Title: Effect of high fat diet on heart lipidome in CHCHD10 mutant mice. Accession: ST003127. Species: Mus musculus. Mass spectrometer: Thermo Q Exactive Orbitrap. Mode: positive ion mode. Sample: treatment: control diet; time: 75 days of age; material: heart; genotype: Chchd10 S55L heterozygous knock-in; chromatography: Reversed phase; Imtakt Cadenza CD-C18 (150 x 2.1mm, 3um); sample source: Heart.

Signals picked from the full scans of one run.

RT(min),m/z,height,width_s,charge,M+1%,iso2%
1.98,442.0428,7.1e5,6,-,-,-
1.98,350.9266,6.9e5,6,-,-,-
1.98,527.8740,6.5e5,6,-,-,-
1.98,658.8963,6.5e5,5,-,-,-
1.98,457.9701,6.3e5,5,-,-,-
1.98,479.9987,5.9e5,7,-,-,-
1.98,332.0957,5.8e5,7,-,-,-
1.98,489.9181,5.8e5,6,-,-,-
1.98,420.0141,4.8e5,6,-,-,-
1.98,420.0609,4.8e5,6,-,-,-
1.98,389.1785,4.7e5,7,-,-,-
1.98,561.0030,4.7e5,3,-,-,-
1.98,326.9476,4.7e5,5,-,-,-
1.98,636.9146,4.5e5,5,-,-,-
1.98,254.0686,4.3e5,7,-,-,-
1.98,674.8703,4.3e5,6,-,-,-
1.98,513.8976,4.3e5,5,-,-,-
1.98,321.2014,4.3e5,8,-,-,-
1.98,313.0512,4.0e5,7,-,-,-
1.98,491.9956,4.0e5,5,-,-,-
1.98,464.0252,4.0e5,6,-,-,-
1.98,438.0657,3.9e5,6,-,-,-
1.98,525.2844,3.7e5,6,-,-,-
1.98,266.0741,3.6e5,6,-,-,-
1.98,316.9817,3.6e5,6,-,-,-
1.98,306.0803,3.6e5,8,-,-,-
1.98,545.0756,3.5e5,5,-,-,-
1.98,598.9579,3.4e5,7,-,-,-
1.98,369.9840,3.4e5,7,-,-,-
1.98,497.9230,3.3e5,5,-,-,-
1.98,404.0871,3.1e5,6,-,-,-
1.98,576.9764,3.1e5,5,-,-,-
1.98,475.9414,3.1e5,5,-,-,-
1.98,569.8588,3.1e5,7,-,-,-
1.98,666.1123,2.9e5,5,-,-,-
1.98,273.0477,2.5e5,8,-,-,-
1.98,529.8723,2.5e5,8,-,-,-
1.98,338.0391,2.5e5,8,-,-,-
1.98,723.9720,2.5e5,3,-,-,-
1.98,271.1370,2.4e5,5,-,-,-
1.98,292.0245,2.4e5,7,-,-,-
1.98,605.0135,2.3e5,5,-,-,-
1.98,457.0425,2.2e5,5,-,-,-
1.98,652.8881,2.2e5,5,-,-,-
1.98,507.9696,2.2e5,5,-,-,-
2.00,422.1385,1.8e6,7,1,15,-
2.00,539.0212,1.5e6,6,1,8,21
2.00,282.0480,1.2e6,8,1,8,5
2.00,454.0394,1.2e6,6,-,-,-
2.00,251.0360,9.2e5,7,-,-,-
2.00,315.1420,7.5e5,6,-,-,-
2.00,470.0141,5.9e5,6,-,-,-
2.00,258.0636,4.6e5,8,-,-,-
2.00,264.1426,4.1e5,8,-,-,-
2.00,300.0836,4.0e5,19,-,-,-
2.00,626.9956,3.3e5,6,-,-,-
2.00,376.0503,3.3e5,6,-,-,-
2.00,416.0030,2.9e5,6,-,-,-
2.00,310.1754,2.8e5,13,-,-,-
2.00,415.1563,2.8e5,8,-,-,-
2.00,682.0866,2.8e5,7,-,-,-
2.00,386.0253,2.4e5,5,-,-,-
2.00,551.1309,2.4e5,5,-,-,-
2.00,644.1308,2.1e5,6,-,-,-
2.02,400.1567,3.8e6,9,1,18,-
2.02,284.0982,9.0e5,8,-,-,-
2.02,537.1678,8.5e5,7,-,-,-
2.02,276.1799,8.2e5,9,1,10,-
2.02,559.1498,7.0e5,9,1,31,-
2.02,608.3843,3.6e5,7,-,-,-
2.02,295.0465,2.2e5,6,-,-,-
2.02,250.1585,1.9e5,6,-,-,-
2.04,575.1236,3.6e6,10,1,25,10
2.04,268.1034,1.1e6,9,1,11,-
2.04,453.2085,6.5e5,7,1,17,-
2.04,497.2350,4.7e5,5,-,-,-
2.04,585.2872,3.7e5,7,-,-,-
2.04,564.3581,3.4e5,7,-,-,-
2.04,541.2613,3.4e5,7,-,-,-
2.06,443.0815,1.6e6,9,1,19,8
2.06,432.2799,6.7e5,7,-,-,-
2.06,388.2532,6.6e5,7,1,20,-
2.06,476.3056,6.3e5,8,1,34,-
2.06,409.1825,6.1e5,7,1,25,-
2.06,520.3319,5.1e5,8,1,27,-
2.06,613.1584,2.6e5,52,-,-,-
2.08,365.1565,5.4e5,7,1,15,-
2.08,344.2271,4.3e5,8,1,21,-
2.08,427.1076,4.2e5,8,-,-,-
2.08,321.1304,4.0e5,6,-,-,-
2.08,302.1955,3.2e5,8,-,-,-
2.08,371.2269,1.9e5,6,-,-,-
2.10,304.2112,7.6e5,8,1,16,-
2.10,277.1042,5.4e5,5,-,-,-
2.10,311.0393,2.7e5,6,-,-,-
2.10,300.2009,2.6e5,7,-,-,-
2.12,298.0962,4.2e5,9,1,19,-
2.12,345.0771,2.3e5,25,-,-,-
2.14,361.1386,5.6e5,9,1,16,-
2.16,317.0926,6.9e5,7,1,16,9
2.18,359.1029,9.9e5,8,1,17,8
2.20,646.3993,2.6e5,7,1,31,-
2.22,558.3475,4.0e5,7,1,33,-
2.22,602.3734,3.3e5,7,1,29,-
2.22,330.2268,2.1e5,8,-,-,-
2.24,310.2005,4.5e5,8,1,23,-
2.24,514.3213,3.9e5,7,1,29,-
2.24,470.2953,3.3e5,6,1,23,-
2.26,331.2042,7.9e5,8,1,16,3
2.26,369.1600,2.3e5,7,1,9,-
2.28,315.1332,2.4e5,27,1,25,-
2.30,615.4025,3.0e5,8,1,38,-
2.32,758.4511,2.0e5,6,1,39,-
2.34,332.2423,5.0e5,11,1,17,-
2.36,772.4664,2.3e5,6,-,-,-
2.36,816.4926,2.1e5,5,1,29,-
2.40,510.8981,4.5e5,10,-,-,-
2.42,472.9422,8.4e5,11,-,-,-
2.42,470.9452,6.9e5,10,1,12,-
2.42,474.9391,3.7e5,11,1,15,25
2.42,508.9012,3.0e5,11,1,14,-
2.42,512.8950,2.3e5,10,1,31,23
2.44,399.1437,5.7e5,51,1,10,-
2.54,358.2585,2.9e5,11,1,22,-
2.58,282.1460,5.7e5,9,1,17,8
2.62,287.2146,1.0e6,10,1,19,4
2.79,360.2738,7.2e5,10,1,22,3
2.79,384.2738,3.7e5,10,1,21,-
2.81,478.1967,2.7e5,16,1,29,7
2.93,266.1513,6.8e5,12,1,13,7
3.08,453.3682,2.2e5,11,1,30,-
3.20,583.2540,1.0e6,10,1,45,8
3.20,386.2892,9.2e5,10,1,25,-
3.24,416.2572,3.1e6,10,1,38,-
3.24,758.2193,2.9e5,8,-,-,-
3.26,414.2138,4.2e5,10,-,-,-
3.26,491.3938,3.7e5,12,-,-,-
3.28,394.2681,9.4e5,10,1,38,-
3.30,329.0042,7.0e5,8,-,-,-
3.30,751.5095,6.4e5,7,1,31,-
3.32,768.5355,1.2e6,7,1,64,-
3.32,327.0072,7.5e5,10,-,-,-
3.32,505.4099,4.2e5,8,-,-,-
3.32,435.3320,3.8e5,10,-,-,-
3.34,376.2264,3.9e5,11,-,-,-
3.34,398.2401,3.1e5,8,-,-,-
3.36,412.3045,6.7e5,10,-,-,-
3.36,396.2941,2.5e5,4,-,-,-
3.46,344.2786,3.8e5,10,1,16,-
3.52,605.2356,2.7e5,10,1,29,-
3.54,583.2538,2.7e6,12,1,37,9
3.56,343.2947,3.2e5,9,1,19,-
3.64,388.3048,8.1e5,12,1,25,4
3.68,288.2525,1.4e6,9,1,17,2
3.77,387.1922,2.2e6,9,1,22,4
3.77,432.2500,9.9e5,9,1,25,4
3.77,425.1479,6.3e5,9,1,21,7
3.77,409.1740,3.2e5,9,1,23,-
3.77,488.3126,2.9e5,9,1,34,-
3.93,370.2943,4.9e5,11,1,20,-
3.95,429.2658,8.3e5,10,-,-,-
3.97,531.3929,4.8e5,10,1,37,-
3.97,304.2990,2.4e5,8,-,-,-
3.97,393.2965,2.2e5,108,-,-,-
3.99,859.5384,7.1e5,6,1,55,-
3.99,517.3777,3.0e5,8,1,52,-
3.99,471.2996,2.4e5,8,-,-,-
4.03,536.1644,1.9e5,116,-,-,-
4.07,414.3202,9.8e5,12,1,27,-
4.13,392.2533,1.8e6,9,1,22,3
4.15,493.3737,1.2e6,9,1,33,5
4.15,479.3583,3.0e5,10,1,33,-
4.15,409.2811,2.1e5,7,1,19,-
4.17,396.3099,3.6e5,10,1,24,-
4.28,583.2542,8.8e5,9,1,37,7
4.32,570.2818,1.3e6,10,1,31,8
4.34,478.3208,1.4e6,10,1,36,7
4.42,440.3360,1.4e6,13,1,30,4
4.42,542.3231,9.9e5,11,1,32,6
4.46,643.2839,2.2e6,10,1,32,9
4.46,603.2915,1.7e6,10,1,30,6
4.46,638.3286,1.0e6,8,1,31,8
4.46,665.2657,5.5e5,10,1,31,7
4.46,659.2520,4.9e5,10,1,32,12
4.48,280.2627,1.5e6,8,1,17,2
4.48,298.2733,1.0e6,8,1,20,3
4.50,437.3727,1.2e6,8,1,32,5
4.50,546.2816,2.8e5,8,1,25,-
4.50,459.3546,2.6e5,8,1,25,-
4.52,518.3234,1.4e6,25,1,28,7
4.56,337.2729,1.3e6,10,1,24,3
4.56,597.3024,7.6e5,9,1,31,8
4.56,619.2844,4.2e5,10,1,32,-
4.56,579.2918,2.8e5,9,1,36,8
4.62,522.2819,3.1e5,11,1,28,-
4.70,372.3098,1.4e6,9,1,23,3
4.70,468.3079,3.1e5,9,1,25,-
4.76,288.2527,2.8e6,9,1,17,2
4.76,310.2347,9.4e5,9,1,17,2
4.91,371.3257,2.1e5,10,1,25,-
